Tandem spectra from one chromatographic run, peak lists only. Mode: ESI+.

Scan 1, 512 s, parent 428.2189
Mass	Height
57.0707	6
74.0971	33
218.0658	3
218.0915	2
241.0797	2
273.0525	17
274.0470	2
288.0763	6
289.0831	7
316.0936	29
329.1009	4
372.1561	39
385.1664	2
428.2191	100

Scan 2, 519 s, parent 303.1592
Mass	Height
133.1013	20
145.1013	24
157.1014	24
169.1010	25
173.0963	23
183.1176	25
197.1336	23
201.0912	25
211.1122	20
215.1073	24
215.1428	25
243.1037	27
243.1377	41
303.1577	100

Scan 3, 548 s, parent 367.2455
Mass	Height
74.0971	25
81.0703	16
95.0857	16
105.0703	14
107.0857	17
119.0861	25
133.1013	16
147.0802	13
171.1170	13
173.0960	16
187.1112	20
215.1067	17
218.7620	20
367.2448	100

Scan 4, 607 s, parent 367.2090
Mass	Height
67.0549	11
69.0705	17
81.0704	21
93.0703	14
95.0859	23
105.0705	13
107.0860	14
109.1016	11
119.0858	20
133.1016	17
147.0803	10
159.1171	13
171.1173	11
367.2076	100

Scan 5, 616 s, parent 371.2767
Mass	Height
57.0706	10
75.0449	22
81.0704	19
95.0861	21
105.0702	11
107.0860	13
109.1014	13
119.0859	15
121.1016	14
131.0856	13
135.0803	10
159.1167	11
297.1848	10
371.2766	100

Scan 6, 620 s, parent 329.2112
Mass	Height
67.0547	13
81.0707	15
95.0859	18
105.0701	13
107.0859	15
119.0857	12
131.0859	11
133.1008	13
147.1171	11
157.1018	13
213.1273	13
269.1901	13
297.1830	20
329.2096	100

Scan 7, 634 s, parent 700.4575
Mass	Height
57.0706	15
59.0500	7
68.0853	5
74.0970	100
218.8189	16
276.7361	5
278.1021	4
303.3427	8
380.7873	5
499.7482	6
690.5059	6

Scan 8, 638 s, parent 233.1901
Mass	Height
59.0498	12
95.0859	30
105.0703	12
109.1016	13
113.0966	32
119.0859	39
121.1013	19
159.1163	23
173.1325	15
175.1480	12
177.1270	23
191.1432	100
215.1790	20
233.1933	55

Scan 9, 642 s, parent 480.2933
Mass	Height
57.0705	11
74.0970	100
75.1002	3
303.3138	3
348.2508	20
480.2925	37

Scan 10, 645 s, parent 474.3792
Mass	Height
57.0707	10
74.0971	100
81.0704	4

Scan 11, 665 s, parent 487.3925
Mass	Height
57.0706	12
74.0971	100
81.0761	6
133.1021	7
171.9255	7
264.9183	6
453.8874	6

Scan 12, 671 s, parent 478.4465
Mass	Height
57.0706	13
69.0708	6
74.0970	100
100.9464	7
214.1955	6
216.7639	49
303.3263	15
385.1489	6
394.9828	6
471.8340	6

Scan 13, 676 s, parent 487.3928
Mass	Height
57.0706	7
74.0971	100
131.9179	7
303.3235	16

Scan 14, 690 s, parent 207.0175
Mass	Height
115.9643	100
116.9723	9
133.9747	39
137.0822	4
142.9749	3
156.9908	11
165.9913	4
184.0018	11
207.0170	2

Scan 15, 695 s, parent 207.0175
Mass	Height
115.9643	100
116.9720	8
133.9747	31
137.0826	6
142.9753	3
156.9910	10
165.9903	2
179.0920	2
184.0018	12
207.0165	3

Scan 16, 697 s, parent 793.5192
Mass	Height
57.0703	3
66.9874	4
74.0971	46
85.9279	4
303.3124	7
335.1650	100
353.1753	5
376.1922	13
581.8203	4
739.7814	4

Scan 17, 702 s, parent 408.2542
Mass	Height
57.0707	8
74.0971	100
217.1055	26
303.3188	7
335.1662	18

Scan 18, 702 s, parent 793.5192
Mass	Height
57.0705	3
74.0970	40
130.9014	3
131.0368	3
163.2044	2
335.1190	4
335.1650	100
353.1741	4
356.3390	2
376.1904	14
408.2523	3
561.8471	2

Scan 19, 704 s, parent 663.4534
Mass	Height
55.0281	4
57.0706	24
147.1170	3
251.0469	3
327.0781	39
383.1406	53
439.2033	66
495.2657	100
551.3284	38
607.3901	9
663.4561	2

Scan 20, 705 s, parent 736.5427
Mass	Height
57.0706	13
74.0970	100
327.0781	2
383.1406	4
439.2032	6
495.2658	10
551.3286	5
607.3903	4

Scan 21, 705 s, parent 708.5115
Mass	Height
55.0286	5
57.0706	19
74.0971	14
298.1389	4
327.0780	18
383.1382	33
439.2036	61
495.2664	100
532.9038	5
539.4359	5
551.3284	61
607.3906	35
609.4044	4
663.4590	10

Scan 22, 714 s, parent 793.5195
Mass	Height
57.0705	4
74.0970	38
89.8859	2
96.0785	3
303.3179	4
335.1189	4
335.1651	100
353.1768	3
370.2323	2
376.1916	11
408.2532	2
675.7414	2
781.3489	2

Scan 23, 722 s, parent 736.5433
Mass	Height
57.0706	10
74.0971	100
217.8675	13
303.3276	5
357.1476	5
383.1405	6
495.2656	6
541.0544	3
551.3235	5

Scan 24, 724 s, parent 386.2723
Mass	Height
57.0705	17
74.0971	100
122.9856	2
303.3254	3

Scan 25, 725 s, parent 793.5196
Mass	Height
74.0970	36
168.9600	4
201.1180	3
215.0268	4
248.1896	4
276.8665	3
335.1655	100
335.2064	2
376.1909	12
615.0007	4

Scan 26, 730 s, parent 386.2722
Mass	Height
57.0705	13
74.0971	100
138.0290	2
303.3406	3

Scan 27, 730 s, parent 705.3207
Mass	Height
74.0970	5
357.0956	2
357.1469	100
357.1989	3
371.1626	92
371.2166	3
398.1739	5
412.1891	7
705.3210	16

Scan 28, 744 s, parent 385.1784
Mass	Height
303.3011	6
303.3378	13
385.1819	100

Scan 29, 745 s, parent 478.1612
Mass	Height
62.9824	7
74.0971	14
123.1145	6
132.9520	6
186.0102	5
301.2451	6
303.3340	14
325.2708	7
371.1625	100
436.7702	5

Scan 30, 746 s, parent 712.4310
Mass	Height
57.0707	12
74.0970	100
129.9875	6
214.0412	6
258.2339	5
303.3168	11
371.1649	8
372.1649	14
421.4041	5
482.8213	6
527.5965	5

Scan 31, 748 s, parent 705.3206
Mass	Height
74.0969	4
233.0409	3
306.0569	3
357.1471	100
367.9787	3
371.1630	96
371.2160	5
398.1736	5
412.1842	4
655.4125	3
705.3180	19

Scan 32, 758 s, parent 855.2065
Mass	Height
158.0196	2
217.1207	13
303.3245	4
371.1626	100
371.2170	4
399.0181	2
412.1877	6
423.8163	2
715.6750	2
719.3349	24
855.2054	31

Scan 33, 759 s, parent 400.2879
Mass	Height
57.0707	15
74.0970	100
100.7963	3
144.6769	3
187.2656	3
224.3447	3

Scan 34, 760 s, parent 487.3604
Mass	Height
59.0840	3
74.0972	15
79.0897	3
217.1059	17
301.2967	3
303.3279	8
487.3610	100

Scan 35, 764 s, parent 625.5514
Mass	Height
57.0706	13
74.0971	100
90.0555	10
312.2516	4

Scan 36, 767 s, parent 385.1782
Mass	Height
217.2044	40
278.7044	6
279.0456	5
303.3265	14
385.1797	100

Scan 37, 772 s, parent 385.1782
Mass	Height
70.9762	4
217.8378	17
252.8480	3
303.3330	4
385.1793	100

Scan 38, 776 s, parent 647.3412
Mass	Height
303.3111	10
303.3472	7
517.4190	4
527.3909	22
647.3403	100

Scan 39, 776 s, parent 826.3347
Mass	Height
58.9659	3
81.0939	2
120.1020	2
122.8428	3
185.9248	3
195.0466	3
218.2526	10
303.3396	3
371.1625	100
719.3372	19
818.8093	3

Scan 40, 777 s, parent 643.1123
Mass	Height
90.9771	12
158.9639	4
217.1271	8
303.3380	3
371.1627	100
412.1891	3
439.1491	11

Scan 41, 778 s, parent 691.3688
Mass	Height
307.9849	4
357.1489	6
450.3000	6
571.4189	26
593.8171	4
691.3633	100

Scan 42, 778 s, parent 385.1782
Mass	Height
55.9728	3
303.3322	16
320.9482	4
360.7344	4
385.1785	100

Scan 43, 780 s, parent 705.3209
Mass	Height
74.0970	7
195.0825	5
357.1472	83
371.1633	100
398.1724	5
412.1883	5
705.3218	16

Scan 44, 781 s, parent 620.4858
Mass	Height
50.0203	4
68.9415	5
98.0695	3
159.8184	5
348.2536	5
362.2670	19
458.9108	4
464.4240	5
609.0817	4
620.4890	100

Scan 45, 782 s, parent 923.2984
Mass	Height
99.0568	2
217.0293	11
217.0552	3
303.3310	4
371.1625	100
371.2171	4
412.1885	4
487.8231	2
615.9702	2
719.3358	36
806.5493	2
911.1633	2

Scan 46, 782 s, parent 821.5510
Mass	Height
74.0970	45
112.9056	4
140.9125	5
302.9631	5
349.1369	8
349.1810	100
390.2057	15
477.1126	5
606.0626	5
657.5157	14
705.8421	6

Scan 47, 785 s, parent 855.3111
Mass	Height
303.3291	3
371.1628	100
412.1882	4
719.3367	30
735.4838	4

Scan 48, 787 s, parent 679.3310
Mass	Height
62.9043	2
74.0640	2
74.0966	3
142.9386	2
303.3387	4
495.3334	3
559.3813	24
621.4839	2
679.3311	100

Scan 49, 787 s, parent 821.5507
Mass	Height
73.0928	5
74.0971	36
180.0806	6
216.8150	37
303.3154	8
349.1808	100
364.3222	5
390.2038	12
445.4474	6
657.5173	16

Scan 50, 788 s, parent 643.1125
Mass	Height
90.9770	11
158.9641	4
218.7712	4
371.1626	100
412.1882	4
439.1494	11

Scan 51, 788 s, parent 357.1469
Mass	Height
60.0786	3
217.1280	13
247.9108	2
303.3352	3
357.1470	100

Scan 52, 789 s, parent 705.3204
Mass	Height
247.3076	6
296.1860	6
357.1476	86
371.1624	100
398.1763	7
705.3167	23

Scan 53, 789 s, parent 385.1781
Mass	Height
75.0720	3
143.8298	4
303.3435	10
385.1796	100

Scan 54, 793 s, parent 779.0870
Mass	Height
54.9832	2
72.9615	2
90.9769	10
158.9640	4
172.8315	2
226.9516	3
303.3213	5
368.0454	2
371.1626	100
398.0368	3
412.1892	7
439.1494	27
507.1384	6

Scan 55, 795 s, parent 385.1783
Mass	Height
70.8916	4
214.0235	4
231.1593	4
303.3224	15
385.1782	100

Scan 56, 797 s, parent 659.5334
Mass	Height
82.0509	3
217.8107	12
303.3260	4
371.1629	7
405.3084	24
629.4588	3
659.5336	100

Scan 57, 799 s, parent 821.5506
Mass	Height
74.0971	26
303.3163	10
303.3529	7
349.1809	100
390.2068	14
657.5148	15

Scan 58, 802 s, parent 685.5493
Mass	Height
93.8931	7
137.8983	5
217.9911	31
303.3269	9
412.0797	6
429.3347	6
431.3221	26
685.5490	100

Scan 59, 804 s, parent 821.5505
Mass	Height
74.0971	33
90.0553	4
157.8957	5
275.7124	4
294.9023	4
304.8123	4
349.1315	5
349.1806	100
356.2459	4
390.2054	12
405.3077	5
657.5165	15

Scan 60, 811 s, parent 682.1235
Mass	Height
62.9824	4
74.0970	4
111.0431	3
129.9872	13
217.9521	12
268.2441	3
303.3427	5
371.1626	100
439.1467	7
478.1571	4

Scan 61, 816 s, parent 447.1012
Mass	Height
58.8890	2
90.9771	8
142.9387	34
303.3372	4
311.1263	100
318.2452	2
352.1535	3
421.7055	3

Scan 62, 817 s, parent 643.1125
Mass	Height
74.0971	2
90.9771	12
158.9645	5
303.3270	5
371.1214	2
371.1626	100
439.1495	11

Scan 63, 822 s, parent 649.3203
Mass	Height
81.8763	2
115.0867	4
142.9388	3
216.8090	10
216.8354	8
238.1914	2
303.3364	4
529.3700	22
649.3217	100

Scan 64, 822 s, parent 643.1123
Mass	Height
74.0971	2
90.9771	11
158.9637	3
371.1627	100
412.1918	4
439.1505	11

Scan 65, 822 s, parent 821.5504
Mass	Height
74.0969	28
84.0660	5
172.1159	5
175.0708	4
244.1279	5
303.3205	9
349.1807	100
390.2083	13
458.8902	5
473.2096	7
657.5103	14

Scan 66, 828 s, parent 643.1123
Mass	Height
74.0971	4
90.9771	10
158.9638	3
371.1625	100
412.1872	3
439.1505	10

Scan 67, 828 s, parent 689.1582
Mass	Height
73.0476	6
144.9018	5
146.0556	7
155.1333	5
199.7667	5
303.3130	8
303.3467	11
341.1163	10
346.7526	6
371.1622	11
377.3036	6
397.7527	5
533.8203	5
689.1580	100

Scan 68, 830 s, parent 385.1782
Mass	Height
76.4598	2
217.4055	10
256.6852	2
262.5952	2
303.3430	3
385.1785	100

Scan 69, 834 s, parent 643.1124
Mass	Height
90.9771	11
158.9640	4
371.1627	100
412.1884	4
439.1503	11

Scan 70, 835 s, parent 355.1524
Mass	Height
142.9387	58
221.9130	4
221.9337	3
292.6882	3
313.8840	3
355.1528	100

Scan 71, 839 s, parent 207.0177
Mass	Height
115.9643	100
116.9722	8
133.9747	34
142.9750	2
156.9907	9
165.9911	3
184.0016	12

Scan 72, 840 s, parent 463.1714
Mass	Height
91.0547	7
355.0656	6
369.0829	6
377.0863	11
379.0988	7
381.1229	6
395.0973	26
397.1130	59
399.1273	22
417.1391	100
422.1450	11
435.1496	60
440.1548	39
458.1647	6

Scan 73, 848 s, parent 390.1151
Mass	Height
73.0474	4
103.0168	3
109.8705	3
267.0007	8
267.0345	4
283.0304	100
285.0455	60
301.0413	9
303.3228	3
328.3003	3
371.3193	3

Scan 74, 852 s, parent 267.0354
Mass	Height
73.0474	100
91.0579	91
211.0279	5
222.0393	5
225.0446	4
227.0221	9
229.0012	35
247.0090	4
248.9908	4
251.0047	8
251.9775	3
252.9838	28
265.0199	24
267.0352	19

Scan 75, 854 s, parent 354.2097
Mass	Height
154.9946	5
171.0111	14
174.1340	5
185.0269	14
354.2094	100

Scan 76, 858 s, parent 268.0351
Mass	Height
71.0061	12
71.0100	10
73.0474	100
74.0469	24
74.0511	13
91.0579	94
92.0570	22
228.0227	16
229.0022	19
230.0024	41
252.0039	10
253.9840	45
266.0210	34
268.0362	24

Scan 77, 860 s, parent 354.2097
Mass	Height
67.0543	7
130.0785	6
171.0110	15
185.0271	14
209.7779	8
297.0892	7
354.2096	100

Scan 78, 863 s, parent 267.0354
Mass	Height
73.0474	100
91.0579	89
114.0740	3
211.0272	4
223.0259	3
225.0437	7
227.0219	11
229.0013	33
247.0126	6
248.9905	5
251.0058	8
252.9834	30
265.0201	25
267.0353	18

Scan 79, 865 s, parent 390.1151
Mass	Height
217.8970	14
266.9989	5
269.0146	8
283.0307	100
285.0458	59
301.0405	7
303.3497	3

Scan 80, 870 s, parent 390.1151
Mass	Height
52.0339	4
267.0011	8
267.0365	6
269.0137	6
283.0300	100
285.0455	57
295.8842	6
301.0417	7

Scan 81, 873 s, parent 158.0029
Mass	Height
57.0341	3
63.0027	3
72.0814	6
74.0607	3
78.9976	18
87.0558	2
97.0081	32
100.0761	5
106.9923	44
113.0599	4
116.0710	4
125.0027	100
148.0186	5

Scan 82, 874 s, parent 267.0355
Mass	Height
62.0357	2
73.0474	100
91.0578	87
114.0731	5
211.0268	6
225.0424	5
227.0222	12
229.0018	33
247.0112	6
248.9882	4
251.0035	6
252.9829	20
265.0200	19
267.0342	18

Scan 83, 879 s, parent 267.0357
Mass	Height
73.0474	100
91.0579	91
114.0744	3
211.0273	6
225.0424	5
227.0221	12
229.0017	42
240.9466	5
247.0126	6
248.9883	3
251.0055	10
252.9827	25
265.0198	19
267.0352	21

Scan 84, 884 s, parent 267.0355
Mass	Height
73.0474	100
91.0579	92
114.0742	4
211.0271	5
225.0431	6
227.0226	11
229.0016	39
240.9466	3
247.0126	5
248.9900	4
251.0046	8
252.9835	27
265.0204	24
267.0355	20

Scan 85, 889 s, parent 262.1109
Mass	Height
73.0475	42
91.0579	47
103.9290	3
111.8490	3
219.7825	4
221.0841	9
239.0950	100

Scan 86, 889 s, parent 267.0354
Mass	Height
61.0110	3
73.0474	100
91.0579	88
211.0268	5
225.0423	7
227.0223	12
229.0017	34
240.9468	5
247.0116	4
248.9898	4
251.0049	8
252.9835	22
265.0198	20
267.0355	19

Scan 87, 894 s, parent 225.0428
Mass	Height
115.8955	2
209.0320	3
211.0097	3
220.2687	6
222.2678	2
225.0426	100

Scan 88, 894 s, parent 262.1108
Mass	Height
73.0475	51
85.0594	3
91.0579	53
134.9192	3
219.7851	8
221.0845	10
223.0622	3
239.0666	4
239.0948	100

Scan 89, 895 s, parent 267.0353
Mass	Height
61.0112	3
73.0474	100
91.0579	92
211.0271	6
225.0428	6
227.0222	10
229.0017	33
240.9481	3
247.0128	6
248.9895	4
251.0036	6
252.9834	25
265.0194	24
267.0354	22

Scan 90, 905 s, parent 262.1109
Mass	Height
73.0475	50
91.0579	61
221.0846	12
228.9398	3
239.0950	100
254.8332	3

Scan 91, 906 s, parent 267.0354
Mass	Height
73.0475	100
75.0268	3
91.0579	94
114.0733	4
211.0271	5
225.0426	5
227.0225	11
229.0017	34
247.0134	6
248.9900	4
251.0046	8
252.9835	28
265.0199	22
267.0354	21

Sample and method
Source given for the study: environmental samples
Instrument: Q Exactive HF
Preparation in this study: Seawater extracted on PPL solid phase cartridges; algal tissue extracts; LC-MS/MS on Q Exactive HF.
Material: seawater dissolved organic matter
Water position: Mid_water
Extract: PPL solid phase extraction
Setting: kelp forest site 2
Data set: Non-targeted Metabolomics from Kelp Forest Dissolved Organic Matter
